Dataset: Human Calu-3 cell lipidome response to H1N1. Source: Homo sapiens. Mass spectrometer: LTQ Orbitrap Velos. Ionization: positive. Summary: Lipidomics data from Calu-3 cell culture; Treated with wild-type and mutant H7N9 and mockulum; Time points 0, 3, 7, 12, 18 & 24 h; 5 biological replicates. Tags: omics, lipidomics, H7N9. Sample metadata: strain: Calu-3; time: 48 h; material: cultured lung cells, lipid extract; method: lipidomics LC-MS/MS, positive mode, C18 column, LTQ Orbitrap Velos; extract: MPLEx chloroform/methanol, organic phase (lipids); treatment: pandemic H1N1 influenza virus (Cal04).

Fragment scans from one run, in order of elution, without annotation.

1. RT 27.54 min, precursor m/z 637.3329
m/z (Th)   Intensity
165.0287   14
241.0590   8
297.1208   13
353.1827   100
393.0810   7
525.1530   9
525.2174   21
581.1992   17
581.2794   85
637.3346   88

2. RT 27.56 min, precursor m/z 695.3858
m/z (Th)   Intensity
184.0702   14
353.1827   18
581.2698   35
637.3317   100
695.3837   9

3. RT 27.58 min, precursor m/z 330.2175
m/z (Th)   Intensity
95.0843    5
98.9830    11
148.0948   7
265.9372   5
268.2958   6
269.2603   4
270.2379   21
282.3124   9
294.3117   9
312.3214   100
320.8505   6

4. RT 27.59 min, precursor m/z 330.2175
m/z (Th)   Intensity
130.0566   5
256.2238   5
270.2330   22
274.2469   4
312.2573   100
313.2006   10

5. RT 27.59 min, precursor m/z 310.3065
m/z (Th)   Intensity
228.2289   98
310.3056   100

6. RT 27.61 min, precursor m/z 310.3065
m/z (Th)   Intensity
228.1797   100
265.1566   5
292.2207   19
293.2101   10

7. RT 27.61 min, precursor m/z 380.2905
m/z (Th)   Intensity
212.1040   2
268.1662   16
324.2281   12
380.2896   100

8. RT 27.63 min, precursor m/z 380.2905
m/z (Th)   Intensity
212.0389   5
268.1711   100
324.2307   75
362.3849   9
363.3872   6

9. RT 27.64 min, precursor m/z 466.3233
m/z (Th)   Intensity
294.3116   100
312.3217   40
392.2871   12
448.3120   20
466.3219   20

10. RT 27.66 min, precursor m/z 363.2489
m/z (Th)   Intensity
109.0999   5
149.0212   100
251.0428   5
307.1046   5
322.8476   14

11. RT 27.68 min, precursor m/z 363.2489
m/z (Th)   Intensity
99.0903    25
148.9684   28
247.0575   100
265.1147   17
345.2365   9

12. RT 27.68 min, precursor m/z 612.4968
m/z (Th)   Intensity
97.0999    9
111.1155   6
117.0893   8
133.0841   100
177.1095   24
221.0817   4
283.2584   4
355.0648   7
356.0655   5
357.0624   14

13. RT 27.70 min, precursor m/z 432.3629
m/z (Th)   Intensity
98.9829    100
161.0338   11
162.0370   5
179.0442   5
208.9500   21
210.9469   26
311.2899   38
312.2932   4
313.2963   8

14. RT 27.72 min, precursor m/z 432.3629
m/z (Th)   Intensity
161.0254   6
208.9131   7
210.9507   8
224.9998   5
294.0411   4
311.3139   65
312.2877   14
313.3160   19
318.9717   18
319.9534   14
320.8779   100
321.8643   27
322.8876   49
344.0064   4
376.1251   10
414.3543   16
415.3159   62

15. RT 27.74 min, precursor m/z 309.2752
m/z (Th)   Intensity
83.0693    19
123.1322   15
125.1453   11
137.1079   16
149.1433   11
151.1608   11
175.2112   13
177.0689   11
193.0903   9
195.1184   13
227.1856   11
228.2179   45
231.1144   12
249.1563   11
251.1654   16
263.2340   9
273.1532   12
291.2530   100

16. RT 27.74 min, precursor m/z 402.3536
m/z (Th)   Intensity
156.1359   12
174.1463   70
269.2438   44
283.2590   29
311.2900   27
312.2936   93
313.2967   100
340.3523   13
361.9572   5

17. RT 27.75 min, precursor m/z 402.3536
m/z (Th)   Intensity
174.0705   15
269.1931   40
283.2852   24
311.2601   17
312.2594   71
313.2437   100
384.3161   21
385.2561   8

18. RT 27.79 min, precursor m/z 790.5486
m/z (Th)   Intensity
184.0624   9
508.3241   4
573.5094   4
591.4219   20
605.5702   100
730.3361   4
731.5984   20
734.5776   6
772.5079   22
773.5358   15

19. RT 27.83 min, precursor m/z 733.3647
m/z (Th)   Intensity
184.0380   100
453.2737   6
547.4572   6
576.2690   60
604.7830   6
611.4398   6
637.3860   9
648.2104   6
660.5160   7
673.7158   10
675.1096   16
676.0779   7
688.6985   7
697.6884   7
698.3933   10
714.6523   8
715.5771   28
716.4899   35

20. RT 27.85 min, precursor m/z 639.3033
m/z (Th)   Intensity
337.9353   5
354.2623   4
393.0834   5
394.1349   12
395.0752   6
469.3319   4
471.2435   4
526.2277   6
527.3273   11
582.1579   18
583.2991   100
630.5065   24

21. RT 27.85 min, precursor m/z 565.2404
m/z (Th)   Intensity
147.1147   21
159.0781   22
175.0132   8
193.0380   8
213.1601   8
215.1398   36
223.0484   83
239.0432   21
241.0590   12
271.2016   38
279.1106   37
321.0241   20
335.1730   10
377.0860   41
397.0538   14
453.1160   19
509.1773   16
565.2393   100

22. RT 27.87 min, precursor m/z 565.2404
m/z (Th)   Intensity
215.1014   5
241.1917   7
271.1382   16
279.0951   7
335.1096   29
371.0743   7
453.0640   10
509.1445   100
547.4052   8
548.3458   10

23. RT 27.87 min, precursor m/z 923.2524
m/z (Th)   Intensity
477.0581   37
493.0890   100
511.0985   9
923.2493   36

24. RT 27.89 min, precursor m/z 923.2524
m/z (Th)   Intensity
477.1062   13
493.1070   100

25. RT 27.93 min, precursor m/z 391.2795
m/z (Th)   Intensity
113.1398   26
148.9384   83
166.9523   21
250.9724   5
261.0378   29
279.1177   100
373.2952   13

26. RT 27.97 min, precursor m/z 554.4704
m/z (Th)   Intensity
91.0531    5
117.0683   12
199.1299   86
207.1136   5
311.2901   100
554.4694   29

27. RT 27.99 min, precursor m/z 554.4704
m/z (Th)   Intensity
199.0987   37
207.0562   32
221.0614   8
311.2744   100
312.2666   4
519.3113   16
536.3487   4
537.3923   10

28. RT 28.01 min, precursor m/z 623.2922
m/z (Th)   Intensity
283.2601   38
298.2969   35
325.2845   24
413.2894   21
441.4602   31
477.4276   28
495.3325   23
503.3941   19
520.0447   30
522.6379   24
537.8721   41
563.2194   65
564.6475   21
565.4689   21
579.2253   54
581.4962   46
605.3512   78
606.4689   100

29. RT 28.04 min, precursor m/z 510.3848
m/z (Th)   Intensity
104.1056   100
124.9980   4
184.0705   22
510.3833   32

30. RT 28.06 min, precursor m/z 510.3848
m/z (Th)   Intensity
104.1127   29
166.9695   6
167.9733   11
184.1288   16
280.0755   6
338.3901   7
433.2538   13
449.2060   88
450.2387   17
451.1619   8
452.1200   16
452.8320   10
453.7341   16
465.3155   7
468.2256   9
474.4976   15
492.3940   72
493.5076   100

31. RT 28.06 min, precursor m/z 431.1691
m/z (Th)   Intensity
98.9829    100
161.0338   33
179.0442   13
208.9500   36
210.9468   18
225.0042   7
243.0148   5
311.2898   39
312.2935   17
320.9148   7
375.1072   5
431.1683   47

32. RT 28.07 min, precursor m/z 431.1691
m/z (Th)   Intensity
160.9650   6
208.8868   9
210.9566   5
311.2870   37
312.3464   15
318.8937   54
320.8505   100
375.1366   9

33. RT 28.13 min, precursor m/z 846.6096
m/z (Th)   Intensity
509.2788   6
564.3605   11
590.2186   4
605.7983   5
639.6194   4
661.6353   100
745.4917   5
759.5298   11
761.3813   12
762.0022   5
769.5801   5
787.7080   6
810.3372   7
811.5983   6
828.4141   22
829.7970   8
837.8140   4

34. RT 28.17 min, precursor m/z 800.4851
m/z (Th)   Intensity
184.0258   100
273.6948   14
443.3597   24
467.2360   26
518.5312   20
593.7170   27
615.8422   14
641.3481   18
660.0590   31
713.6060   17
715.1250   37
741.6003   49
742.7653   14
757.0839   34
757.8861   18
768.3998   18
782.8868   30
783.6412   14

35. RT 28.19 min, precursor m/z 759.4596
m/z (Th)   Intensity
184.0166   13
217.1634   9
219.1271   21
468.2281   25
524.2897   100
605.6345   4
630.2018   68
686.2972   19
742.4645   8

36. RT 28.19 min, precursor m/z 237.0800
m/z (Th)   Intensity
116.9664   79
134.9767   10
195.0331   100
237.0800   7

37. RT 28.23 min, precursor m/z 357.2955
m/z (Th)   Intensity
115.0372   16
227.9217   60
237.9172   12
265.9366   8
267.9637   24
276.8116   13
279.9523   9
286.8063   6
287.0029   5
316.8533   100
326.8487   21

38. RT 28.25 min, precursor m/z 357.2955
m/z (Th)   Intensity
113.0952   9
114.9983   34
133.0417   22
227.0587   16
245.1505   100
265.1662   6
269.2282   6
283.1169   9
287.1163   4
297.1212   11
301.1252   5
311.2116   8
322.2126   5
329.2789   4
339.1394   32
340.2650   15
348.9979   6

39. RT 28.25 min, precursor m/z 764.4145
m/z (Th)   Intensity
184.0705   5
219.1709   8
242.0749   2
285.0805   6
328.0855   12
518.2551   2
546.2487   35
736.4180   7
764.4133   100

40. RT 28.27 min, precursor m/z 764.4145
m/z (Th)   Intensity
285.0726   7
328.1224   16
546.2902   100
547.2756   21
736.4755   28
737.4829   14

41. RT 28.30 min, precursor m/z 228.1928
m/z (Th)   Intensity
175.1080   30
193.1115   88
210.1672   15
211.1428   100

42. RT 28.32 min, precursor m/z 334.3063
m/z (Th)   Intensity
184.2060   5
198.1962   6
210.1223   7
212.1310   6
224.1249   8
226.2442   5
233.2382   4
240.1888   4
252.2002   7
264.1840   9
278.3054   11
299.2366   26
317.2695   100

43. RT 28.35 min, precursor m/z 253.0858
m/z (Th)   Intensity
95.0843    14
108.9249   79
109.0995   14
116.9663   44
123.1154   8
126.9353   15
132.9609   25
150.9537   16
150.9711   7
168.9814   100
192.9999   18
195.0331   55
196.1661   10
211.0277   12
229.9200   88
235.1634   8
235.2008   9
239.9150   22

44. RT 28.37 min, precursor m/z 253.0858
m/z (Th)   Intensity
135.1652   6
151.1960   5
169.0328   17
174.9995   12
177.0535   7
178.0935   6
193.0599   42
195.0046   100
197.1360   9
207.1382   13
210.2109   12
211.0214   70
217.1685   22
225.2364   5
235.1348   90
236.2491   6

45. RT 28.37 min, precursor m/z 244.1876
m/z (Th)   Intensity
93.0687    7
95.0843    16
97.0636    6
97.1000    39
107.0841   19
109.0997   6
111.0790   10
111.1154   9
114.0899   4
121.0995   28
123.1152   6
125.0944   8
135.1149   6
139.1098   5
163.1458   100
181.1560   73
198.1822   9
227.1607   12

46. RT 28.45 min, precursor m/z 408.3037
m/z (Th)   Intensity
93.0682    9
95.0843    39
97.1000    7
107.0841   21
109.0997   39
119.0143   14
121.0995   29
123.1152   33
135.1149   29
136.0407   100
137.1310   16
149.1303   44
161.1307   7
163.1458   18
189.1615   8
191.1756   8
203.1761   8
408.3042   36

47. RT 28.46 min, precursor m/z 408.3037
m/z (Th)   Intensity
136.0054   64
203.2486   22
217.1821   28
220.1873   58
221.1338   78
222.1975   19
249.1765   45
250.1921   100
266.2310   68
294.1443   26
305.2787   29
334.3374   25
340.2657   19
347.4293   15
349.4207   15
362.3893   93
390.2895   91
391.3663   68

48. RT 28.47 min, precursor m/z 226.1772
m/z (Th)   Intensity
173.0899   28
191.1683   28
208.1523   100
209.1490   51

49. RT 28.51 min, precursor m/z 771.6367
m/z (Th)   Intensity
184.0536   59
185.0183   20
350.9474   17
365.3787   20
493.2064   15
534.3647   35
564.6628   51
577.0027   57
630.3469   36
631.4344   17
637.5684   21
648.6387   15
711.7339   44
712.6687   100
728.8687   21
740.4889   16
753.6069   33
754.5435   49

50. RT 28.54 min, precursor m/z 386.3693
m/z (Th)   Intensity
297.2754   11
308.2911   7
310.3058   40
311.3109   11
324.3216   12
325.3247   89
354.2954   100
368.3105   23

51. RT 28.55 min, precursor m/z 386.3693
m/z (Th)   Intensity
223.1282   6
297.3044   14
311.3646   6
325.3273   59
326.2868   12
327.2777   20
354.2679   100
362.8845   6
368.3235   100
369.2513   15
376.7479   5

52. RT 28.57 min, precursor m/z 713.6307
m/z (Th)   Intensity
321.1727   7
377.2693   12
463.3200   5
584.3762   5
640.4061   17
653.4076   4
695.7341   16
696.4360   100
697.2203   4

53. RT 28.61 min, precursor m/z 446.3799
m/z (Th)   Intensity
307.2581   14
308.2531   15
341.3678   11
342.9990   14
354.3435   16
361.0114   13
364.4184   10
383.0654   14
386.2908   26
387.2082   49
388.3406   21
391.2560   18
403.2857   10
411.3773   9
428.3619   80
429.3440   100
430.1885   93
437.7266   13

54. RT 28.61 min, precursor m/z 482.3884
m/z (Th)   Intensity
104.1055   100
133.0840   14
184.0699   13
329.1685   8

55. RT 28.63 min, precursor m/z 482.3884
m/z (Th)   Intensity
163.1101   5
181.1060   5
227.1249   6
283.1401   11
310.3338   6
329.3327   6
339.3560   6
341.3920   12
392.3139   5
397.3444   5
400.2366   6
422.2342   6
424.2054   5
427.2561   7
446.3321   9
454.9802   8
464.4338   99
465.4377   100

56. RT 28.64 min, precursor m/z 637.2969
m/z (Th)   Intensity
184.0705   8
337.0186   7
393.0807   17
449.1421   5
469.1099   4
525.1718   36
581.2339   100
637.2959   96

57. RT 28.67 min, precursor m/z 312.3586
m/z (Th)   Intensity
253.8869   1
312.3580   100

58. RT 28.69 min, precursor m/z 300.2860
m/z (Th)   Intensity
135.0269   17
136.0080   17
204.0909   18
227.9199   33
229.9195   100
240.9393   65
274.9644   29
276.9599   33
278.8090   44
282.2731   23

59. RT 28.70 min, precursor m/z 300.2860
m/z (Th)   Intensity
212.0990   4
254.1176   7
264.1204   4
282.1853   22
283.2783   100

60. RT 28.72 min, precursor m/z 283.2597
m/z (Th)   Intensity
169.0357   5
177.1026   10
181.0791   5
185.0595   9
199.1108   7
209.2522   5
213.1334   6
222.9785   6
225.1470   7
233.2553   5
241.3023   4
247.2778   37
248.1856   8
265.1825   100
266.2436   21

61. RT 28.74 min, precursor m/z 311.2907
m/z (Th)   Intensity
111.1133   4
163.1109   5
166.9991   5
179.1541   5
183.0870   5
209.0829   7
233.2184   12
235.0826   4
239.1490   10
240.1908   7
251.1192   4
253.2535   13
255.2340   6
265.2592   17
275.3242   17
283.0648   6
293.2151   100
294.2327   7

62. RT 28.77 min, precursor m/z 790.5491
m/z (Th)   Intensity
184.0705   100
185.0739   9
477.2181   13
478.2202   10

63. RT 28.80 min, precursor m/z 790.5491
m/z (Th)   Intensity
184.1067   8
477.2915   21
478.3156   20
548.4730   5
591.3983   16
605.7002   100
703.4019   6
705.6340   4
731.5731   27
747.6191   6
772.6630   40
773.6941   10
785.9916   5

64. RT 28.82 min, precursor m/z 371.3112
m/z (Th)   Intensity
129.0285   10
147.0313   16
195.0038   8
241.0831   19
259.1436   58
283.1059   14
311.0073   6
329.0682   35
353.2595   100
354.4223   6
355.0676   18

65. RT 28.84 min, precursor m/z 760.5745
m/z (Th)   Intensity
184.0639   100
185.0094   13
219.1932   6
506.1901   5
576.4662   7
632.3341   7
676.3158   6
688.5032   4
701.3245   5
743.5560   17
744.5896   9

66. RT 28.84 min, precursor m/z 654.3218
m/z (Th)   Intensity
99.0249    4
329.0922   10
330.0950   9
409.0571   9
410.0608   8
541.1490   15
542.1522   49
597.2098   13
598.2134   100

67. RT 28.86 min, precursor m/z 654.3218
m/z (Th)   Intensity
369.1481   16
370.1837   20
448.1762   8
542.2426   9
597.2411   17
598.2324   100
598.9249   7
637.3787   16

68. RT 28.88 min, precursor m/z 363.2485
m/z (Th)   Intensity
149.0329   28
247.0986   100
251.2280   5
265.2175   13
345.2980   18
346.2709   6

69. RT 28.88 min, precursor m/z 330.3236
m/z (Th)   Intensity
98.9823    4
108.0430   3
129.9406   2
130.0849   4
175.0136   3
185.8863   2
190.9512   2
210.0966   6
210.8630   2
234.0317   2
248.0638   2
261.9828   2
270.2393   18
312.3156   11
313.2968   41
319.0450   3
320.8507   3
330.3229   100

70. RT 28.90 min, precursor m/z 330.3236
m/z (Th)   Intensity
134.0566   5
228.1873   8
250.9742   7
252.9950   7
254.1575   13
269.1510   8
270.2689   46
294.0186   5
312.2475   56
313.3233   100

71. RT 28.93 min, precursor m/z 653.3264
m/z (Th)   Intensity
99.0249    6
181.0234   8
329.0924   16
369.1771   37
385.1532   4
409.0571   16
447.1627   10
485.0869   5
541.1489   62
597.2106   100

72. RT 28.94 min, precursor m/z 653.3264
m/z (Th)   Intensity
369.1767   47
447.1641   13
541.1942   10
597.2377   100

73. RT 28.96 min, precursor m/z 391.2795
m/z (Th)   Intensity
113.0823   27
148.9564   73
166.9913   17
261.0218   23
279.0710   100
373.2910   7

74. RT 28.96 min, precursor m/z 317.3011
m/z (Th)   Intensity
93.0534    47
95.0843    48
107.0840   60
109.0994   35
121.0996   86
123.1147   28
133.0985   23
135.1149   100
140.9885   30
149.1299   70
163.1453   47
271.2016   49
276.9621   57
